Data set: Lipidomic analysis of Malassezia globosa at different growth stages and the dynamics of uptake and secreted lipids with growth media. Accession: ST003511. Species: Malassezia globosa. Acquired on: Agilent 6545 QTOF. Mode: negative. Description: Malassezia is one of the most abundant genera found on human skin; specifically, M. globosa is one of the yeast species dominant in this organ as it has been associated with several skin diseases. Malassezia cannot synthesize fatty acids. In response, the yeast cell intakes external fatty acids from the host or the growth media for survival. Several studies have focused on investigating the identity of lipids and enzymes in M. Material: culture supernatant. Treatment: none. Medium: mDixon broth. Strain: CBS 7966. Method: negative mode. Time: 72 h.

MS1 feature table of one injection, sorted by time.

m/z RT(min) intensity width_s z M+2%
558.317 23.73 1.2e3 3 - -
542.319 23.73 9.7e2 10 - -
573.311 23.74 1.0e3 5 - -
544.318 23.75 9.4e2 15 - -
149.006 23.76 1.0e3 5 - -
769.622 23.77 1.1e3 3 - -
415.321 23.78 2.5e3 10 - -
461.331 23.78 1.9e3 4 1 -
247.061 23.78 1.2e3 10 - -
186.007 23.78 2.0e3 9 - -
221.154 23.78 1.1e3 5 - -
1753.408 23.79 1.8e3 6 - -
274.060 23.79 1.7e3 4 - -
203.016 23.79 1.3e3 8 - -
113.003 23.79 1.8e3 5 - -
607.460 23.79 1.3e3 7 - -
530.467 23.79 1.2e3 5 - -
217.053 23.79 1.2e3 8 - -
240.061 23.80 2.3e3 5 - -
275.057 23.80 1.9e3 7 - -
204.017 23.80 1.7e3 10 - -
261.004 23.80 1.4e3 5 - -
1749.411 23.80 1.1e3 6 - -
146.991 23.80 1.0e3 7 - -
161.005 23.80 1.0e3 11 - -
404.102 23.80 9.3e2 3 - -
418.326 23.81 1.9e3 14 - -
1752.412 23.81 1.9e3 7 - -
165.001 23.81 1.7e3 4 - -
173.061 23.81 1.7e3 6 - -
149.009 23.81 1.5e3 4 - -
277.053 23.81 1.2e3 6 - -
557.356 23.81 1.0e3 2 - -
289.058 23.81 2.1e3 6 - -
190.004 23.81 1.2e3 7 - -
1754.411 23.81 1.1e3 8 1 44
1676.391 23.81 1.1e3 10 1 -
177.001 23.81 1.0e3 7 - -
242.176 23.81 9.7e2 7 - -
731.625 23.81 9.3e2 8 - -
115.002 23.82 2.4e3 7 - -
305.048 23.82 2.1e3 6 - -
319.100 23.82 1.6e3 5 - -
1176.781 23.82 1.5e3 8 - -
260.008 23.82 1.3e3 2 - -
264.055 23.82 1.2e3 7 - -
200.059 23.82 1.1e3 5 - -
303.055 23.82 1.1e3 6 - -
317.106 23.82 9.3e2 3 - -
304.052 23.82 2.3e3 4 - -
144.052 23.82 2.2e3 7 - -
313.218 23.82 1.5e3 7 - -
314.080 23.82 1.5e3 6 - -
1750.412 23.82 1.5e3 8 1 -
241.058 23.82 1.3e3 4 - -
557.349 23.82 1.2e3 2 - -
246.065 23.82 1.1e3 12 - -
189.021 23.82 1.1e3 3 - -
1529.355 23.82 1.0e3 7 - -
529.464 23.83 2.3e3 6 - -
764.602 23.83 1.6e3 9 1 -
203.000 23.83 1.5e3 5 - -
318.104 23.83 1.5e3 5 - -
1604.371 23.83 1.1e3 9 - -
216.055 23.83 1.1e3 5 - -
383.318 23.83 1.0e3 3 - -
233.009 23.83 2.5e3 12 - -
232.012 23.83 2.4e3 7 - -
415.313 23.84 2.4e3 8 - -
265.052 23.84 2.1e3 6 - -
500.366 23.84 1.8e3 13 - -
713.622 23.84 1.7e3 6 1 -
174.007 23.84 1.2e3 4 - -
443.320 23.84 1.1e3 6 - -
204.056 23.84 9.7e2 19 - -
248.961 23.84 9.7e2 11 - -
659.401 23.84 2.1e3 11 - -
104.021 23.84 1.7e3 4 - -
224.029 23.84 1.7e3 7 - -
460.333 23.84 1.6e3 2 - -
430.305 23.84 9.5e2 9 - -
428.272 23.85 2.1e3 6 - -
381.234 23.85 1.1e3 10 - -
157.013 23.86 1.5e3 12 - -
431.301 23.86 1.3e3 9 - -
475.315 23.86 9.8e2 9 - -
201.056 23.86 1.5e3 8 - -
454.292 23.86 9.8e2 27 - -
1815.402 23.87 9.2e2 5 1 -
1953.476 23.87 1.5e3 4 1 70
445.086 23.87 9.3e2 7 - -
1937.427 23.88 2.3e3 4 1 -
372.068 23.88 1.6e3 3 - -
414.327 23.88 1.2e3 14 - -
225.026 23.88 9.6e2 4 - -
1936.430 23.88 1.0e3 4 - -
557.370 23.88 1.0e3 17 - -
299.045 23.89 1.1e3 10 - -
503.322 23.90 9.6e2 9 - -
206.014 23.90 9.5e2 7 - -
